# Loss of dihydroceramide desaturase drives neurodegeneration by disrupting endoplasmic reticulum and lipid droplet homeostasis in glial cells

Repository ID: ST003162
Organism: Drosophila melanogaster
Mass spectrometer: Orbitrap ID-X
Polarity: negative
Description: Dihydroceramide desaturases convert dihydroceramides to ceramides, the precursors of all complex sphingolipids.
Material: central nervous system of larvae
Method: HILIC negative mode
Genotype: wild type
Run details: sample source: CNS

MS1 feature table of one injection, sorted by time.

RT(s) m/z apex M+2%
658 115.040 3.1e3 -
658 547.016 2.9e3 -
658 171.031 2.7e3 -
658 143.035 2.6e3 -
658 132.057 2.6e3 -
658 106.965 2.5e3 -
658 393.033 2.3e3 -
658 135.056 2.2e3 -
658 174.101 2.0e3 -
658 523.181 2.0e3 -
658 127.015 1.9e3 -
658 134.036 1.9e3 -
658 117.046 1.7e3 -
660 255.229 9.2e3 -
660 107.025 4.8e3 -
660 100.040 3.4e3 -
660 158.950 3.0e3 -
660 157.949 2.9e3 -
660 162.982 2.9e3 -
660 81.046 2.2e3 -
660 73.029 1.9e3 -
660 722.973 1.9e3 -
660 318.858 1.8e3 -
660 146.025 1.7e3 -
662 157.123 4.4e3 -
662 155.046 3.6e3 -
662 112.040 3.0e3 -
664 91.029 5.1e3 -
664 142.041 3.2e3 -
664 129.056 3.0e3 -
664 98.967 2.9e3 -
664 194.869 2.8e3 -
664 127.897 2.4e3 -
664 143.108 2.2e3 -
664 146.036 2.2e3 -
664 133.052 2.1e3 -
664 148.061 2.1e3 -
664 158.047 2.0e3 -
666 91.030 2.2e4 -
666 92.022 8.0e3 -
666 78.959 6.3e3 -
666 96.009 4.4e3 -
666 173.495 4.3e3 -
666 133.041 4.1e3 -
666 124.040 4.0e3 -
666 137.035 3.5e3 -
666 108.020 3.1e3 -
666 87.045 3.0e3 -
666 154.942 2.7e3 -
666 212.835 2.5e3 -
666 105.046 2.5e3 -
666 94.993 2.4e3 -
666 170.036 2.4e3 -
666 138.935 2.3e3 -
666 185.082 1.9e3 -
668 191.020 7.5e3 -
668 159.031 6.6e3 -
668 91.040 6.2e3 -
668 164.072 3.9e3 -
668 85.029 3.1e3 -
668 154.026 2.8e3 -
668 122.036 2.6e3 -
668 183.068 2.2e3 -
668 165.030 2.1e3 -
668 113.024 2.1e3 -
668 158.082 2.0e3 -
668 150.989 1.9e3 -
668 140.025 1.7e3 -
670 90.971 1.0e4 -
670 93.019 5.1e3 -
670 74.994 4.2e3 -
670 118.041 3.2e3 -
672 100.040 3.5e3 -
672 94.030 2.3e3 -
672 156.057 2.0e3 -
674 99.019 8.9e3 -
674 130.041 4.9e3 -
674 141.030 3.3e3 -
674 129.019 3.3e3 -
674 111.056 2.9e3 -
674 81.046 2.3e3 -
676 92.025 8.6e3 -
676 93.000 7.1e3 -
676 526.887 4.9e3 -
676 122.025 2.3e3 -
676 127.015 2.2e3 -
676 107.050 2.2e3 -
676 187.097 2.1e3 -
676 101.036 1.8e3 -
678 148.051 3.7e3 -
678 124.040 3.6e3 -
678 86.025 3.0e3 -
678 112.040 2.8e3 -
678 87.045 2.8e3 -
678 138.935 2.3e3 -
678 162.067 2.0e3 -
680 98.025 2.3e4 -
680 88.040 1.0e4 -
680 103.040 5.1e3 -
680 129.039 1.9e3 -
